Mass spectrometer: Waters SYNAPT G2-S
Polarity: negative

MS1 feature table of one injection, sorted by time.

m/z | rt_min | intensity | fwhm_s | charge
429.270 | 17.31 | 2.3e2 | 20 | -
237.152 | 17.36 | 3.4e2 | 125 | -
381.232 | 17.36 | 3.0e2 | 38 | -
475.134 | 17.36 | 2.6e2 | 101 | -
286.142 | 17.36 | 2.6e2 | 61 | -
730.385 | 17.44 | 3.4e2 | 145 | -
728.587 | 17.44 | 2.8e2 | 38 | -
413.220 | 17.44 | 2.7e2 | 35 | -
211.139 | 17.49 | 3.0e2 | 23 | -
458.846 | 17.49 | 2.9e2 | 20 | -
181.058 | 17.49 | 2.9e2 | 46 | -
1036.846 | 17.49 | 2.9e2 | 26 | -
135.904 | 17.49 | 2.5e2 | 32 | -
311.146 | 17.49 | 2.2e2 | 46 | -
298.127 | 17.54 | 2.9e2 | 23 | -
990.710 | 17.54 | 2.6e2 | 58 | -
367.205 | 17.54 | 2.4e2 | 29 | -
181.006 | 17.59 | 3.0e2 | 15 | -
475.148 | 17.59 | 2.8e2 | 12 | -
1104.795 | 17.59 | 2.6e2 | 29 | -
293.210 | 17.64 | 3.6e2 | 128 | -
383.131 | 17.64 | 3.0e2 | 40 | -
425.347 | 17.69 | 3.4e2 | 160 | -
1104.780 | 17.69 | 3.4e2 | 113 | -
467.389 | 17.69 | 3.3e2 | 15 | -
365.188 | 17.69 | 3.1e2 | 26 | -
144.932 | 17.69 | 3.1e2 | 29 | -
325.140 | 17.69 | 2.7e2 | 41 | -
85.002 | 17.69 | 2.7e2 | 21 | -
313.174 | 17.69 | 2.6e2 | 81 | -
178.891 | 17.69 | 2.6e2 | 26 | -
835.548 | 17.74 | 3.6e2 | 58 | -
1062.896 | 17.74 | 3.2e2 | 23 | -
1074.905 | 17.74 | 3.2e2 | 20 | -
395.376 | 17.74 | 3.0e2 | 58 | -
463.288 | 17.74 | 2.9e2 | 76 | -
171.110 | 17.74 | 2.6e2 | 113 | -
381.180 | 17.79 | 3.4e2 | 32 | -
646.813 | 17.79 | 3.3e2 | 81 | -
323.148 | 17.79 | 2.9e2 | 49 | -
